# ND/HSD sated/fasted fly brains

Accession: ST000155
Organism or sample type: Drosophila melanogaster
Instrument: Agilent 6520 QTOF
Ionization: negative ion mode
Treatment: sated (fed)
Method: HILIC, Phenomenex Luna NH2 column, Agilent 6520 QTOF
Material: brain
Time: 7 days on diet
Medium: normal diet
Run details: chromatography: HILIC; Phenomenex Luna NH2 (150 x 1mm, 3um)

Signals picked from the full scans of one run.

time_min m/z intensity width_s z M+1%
11.98 96.922 2.2e3 35 - -
11.98 852.383 2.1e3 26 - -
11.98 331.919 1.6e3 27 - -
11.98 649.527 1.4e3 15 - -
11.98 740.459 1.4e3 19 - -
11.98 677.508 1.3e3 26 - -
11.98 765.449 1.1e3 16 - -
11.98 802.413 1.1e3 22 1 53
11.98 1032.248 1.1e3 26 - -
11.98 626.536 9.7e2 14 - -
11.98 697.463 8.2e2 19 - -
11.98 1024.257 8.0e2 29 - -
11.98 999.272 7.8e2 24 - -
11.98 768.443 7.8e2 12 - -
11.98 692.482 7.3e2 19 - -
11.98 542.253 7.1e2 12 - -
11.98 816.383 6.9e2 10 - -
12.00 314.900 2.1e3 24 - -
12.00 914.337 1.2e3 28 - -
12.00 619.550 1.1e3 26 - -
12.00 966.302 1.0e3 30 - -
12.00 767.444 9.3e2 24 - -
12.00 1086.212 8.6e2 24 - -
12.00 589.571 7.8e2 5 - -
12.00 860.371 7.3e2 11 - -
12.01 259.920 2.0e3 28 - -
12.03 674.510 1.9e3 28 - -
12.03 460.647 1.4e3 23 - -
12.03 390.710 1.3e3 18 - -
12.03 634.522 1.1e3 19 - -
12.03 684.495 1.0e3 15 - -
12.03 971.296 8.1e2 18 - -
12.03 883.362 7.7e2 13 - -
12.05 800.415 2.2e3 28 - -
12.05 329.924 1.6e3 24 - -
12.05 260.918 1.5e3 26 - -
12.05 814.396 1.2e3 25 - -
12.05 458.649 1.2e3 27 - -
12.05 380.909 1.1e3 8 - -
12.05 336.900 1.1e3 26 - -
12.05 313.907 1.0e3 28 - -
12.05 806.403 1.0e3 27 - -
12.05 804.408 8.6e2 23 - -
12.05 858.370 8.3e2 12 - -
12.05 434.892 7.7e2 17 - -
12.05 134.918 6.6e2 13 - -
12.06 210.928 1.3e3 13 - -
12.06 284.773 1.2e3 22 - -
12.06 388.824 8.2e2 10 - -
12.06 1000.269 7.3e2 25 - -
12.10 576.564 2.2e3 23 - -
12.10 276.931 1.8e3 17 - -
12.10 1026.258 1.4e3 26 - -
12.10 247.039 1.4e3 17 - -
12.10 450.663 1.2e3 12 - -
12.10 614.557 1.2e3 22 - -
12.10 647.530 1.1e3 28 - -
12.10 462.643 1.1e3 21 - -
12.10 853.382 9.6e2 16 - -
12.10 735.466 9.3e2 27 - -
12.10 261.055 9.1e2 11 - -
12.10 522.603 8.6e2 20 - -
12.10 696.473 8.5e2 26 - -
12.10 638.519 7.4e2 14 - -
12.10 214.835 7.4e2 7 - -
12.10 227.200 6.7e2 17 - -
12.10 440.873 6.5e2 12 - -
12.11 810.396 2.0e3 27 - -
12.11 232.923 1.9e3 15 - -
12.11 624.543 1.9e3 25 - -
12.11 574.568 1.8e3 22 - -
12.11 508.623 1.6e3 22 - -
12.11 520.603 1.6e3 28 - -
12.11 682.501 1.5e3 18 - -
12.11 516.607 1.5e3 27 - -
12.11 274.791 1.3e3 22 - -
12.11 580.559 1.3e3 19 - -
12.11 332.751 1.2e3 18 - -
12.11 636.519 9.5e2 20 - -
12.11 591.563 8.3e2 19 - -
12.11 646.537 7.9e2 8 - -
12.11 456.654 7.3e2 13 - -
12.11 765.440 7.2e2 7 - -
12.11 686.493 7.0e2 22 - -
12.11 400.691 6.9e2 10 - -
12.13 518.605 2.1e3 22 - -
12.13 208.933 1.9e3 41 - -
12.13 286.772 8.7e2 12 - -
12.13 1034.244 8.2e2 26 - -
12.13 311.912 8.1e2 23 - -
12.13 916.330 6.5e2 12 - -
12.15 881.363 7.2e2 30 - -
12.18 484.665 1.5e3 4 - -
12.18 482.671 1.5e3 5 - -
12.18 171.138 8.3e2 14 - -
12.21 438.922 8.1e2 13 - -
12.23 526.935 1.7e3 12 - -
12.23 340.974 1.4e3 7 - -
12.23 378.972 1.3e3 8 - -
12.23 258.970 1.1e3 7 - -
12.25 444.939 2.1e3 12 - -
12.25 446.935 1.8e3 11 - -
12.25 420.818 1.3e3 12 - -
12.25 143.061 1.3e3 12 - -
12.25 362.858 1.3e3 12 - -
12.25 462.885 1.2e3 9 - -
12.25 296.889 1.2e3 8 - -
12.25 404.929 1.0e3 6 - -
12.25 504.892 1.0e3 8 - -
12.25 723.506 1.0e3 12 2 82
12.25 143.148 9.6e2 12 - -
12.25 446.852 8.2e2 5 - -
12.26 323.010 2.0e3 12 - -
12.26 527.017 1.7e3 9 - -
12.26 346.062 1.1e3 12 - -
12.26 510.970 1.0e3 9 - -
12.26 444.855 1.0e3 8 - -
12.26 692.000 9.8e2 11 - -
12.26 404.845 8.6e2 8 - -
12.26 434.899 8.3e2 7 - -
12.26 330.942 7.4e2 7 - -
12.26 178.026 7.3e2 8 - -
12.28 422.988 9.9e2 6 - -
12.30 207.112 2.0e3 12 - -
12.30 249.018 1.8e3 11 - -
12.30 485.011 1.7e3 8 - -
12.30 259.030 1.5e3 12 - -
12.30 388.067 1.5e3 11 - -
12.30 341.030 1.5e3 6 - -
12.30 402.936 1.5e3 12 - -
12.30 292.937 1.3e3 9 - -
12.30 502.974 1.3e3 9 - -
12.30 486.929 1.3e3 10 - -
12.30 127.041 1.3e3 12 - -
12.30 632.977 1.3e3 16 - -
12.30 410.860 1.3e3 12 - -
12.30 183.049 1.2e3 12 - -
12.30 99.044 1.1e3 12 - -
12.30 322.933 9.1e2 11 - -
12.30 710.985 8.5e2 5 - -
12.30 584.968 8.0e2 8 - -
12.30 233.966 7.9e2 8 - -
12.33 364.936 2.2e3 12 - -
12.33 410.942 2.0e3 12 - -
12.33 420.975 1.5e3 9 - -
12.33 224.976 1.5e3 11 - -
12.33 615.012 1.4e3 12 - -
12.33 320.937 1.3e3 12 - -
12.33 550.889 1.1e3 7 - -
12.33 255.003 1.1e3 9 - -
12.33 248.939 1.0e3 11 - -
12.33 208.976 9.5e2 7 - -
12.33 334.942 9.1e2 12 - -
12.33 487.006 8.9e2 12 - -
12.33 633.057 8.5e2 12 - -
12.33 354.904 7.7e2 10 - -
12.33 60.050 6.9e2 12 - -
12.35 492.942 1.7e3 9 - -
12.35 412.031 1.4e3 12 - -
12.35 656.990 1.3e3 26 - -
12.35 176.087 1.2e3 12 - -
12.35 294.945 1.2e3 10 - -
12.35 598.982 1.2e3 11 - -
12.35 412.943 9.1e2 7 - -
12.35 230.960 8.5e2 10 - -
12.35 470.069 8.4e2 11 - -
12.35 361.032 7.9e2 10 - -
12.35 59.117 7.5e2 12 - -
12.35 248.026 7.0e2 8 - -
12.35 285.144 6.6e2 11 - -
12.36 388.981 2.1e3 12 - -
12.36 551.061 2.1e3 11 - -
12.36 255.276 1.5e3 12 - -
12.36 239.008 1.3e3 7 - -
12.36 657.020 1.2e3 11 - -
12.36 608.930 9.7e2 12 - -
12.38 544.851 8.8e2 6 - -
12.40 304.855 1.9e3 8 - -
12.40 444.898 1.6e3 19 - -
12.40 338.931 1.6e3 15 - -
12.40 127.001 1.4e3 39 - -
12.40 526.899 1.3e3 9 - -
12.40 526.977 1.2e3 8 - -
12.40 550.862 1.0e3 8 - -
12.40 412.816 9.6e2 16 - -
12.40 233.923 8.0e2 5 - -
12.40 723.980 7.4e2 9 - -
12.40 200.969 7.2e2 8 - -
12.43 280.896 2.1e3 16 - -
12.43 248.973 1.8e3 9 - -
12.43 94.925 1.8e3 16 - -
12.43 198.892 1.6e3 16 - -
12.43 322.965 1.4e3 7 - -
12.43 238.886 1.3e3 8 - -
12.43 598.952 1.3e3 32 - -
12.43 329.986 1.2e3 9 - -
12.43 200.888 1.1e3 15 - -
12.43 276.941 1.1e3 7 - -
12.43 330.898 9.6e2 8 - -
12.43 434.861 8.5e2 9 - -
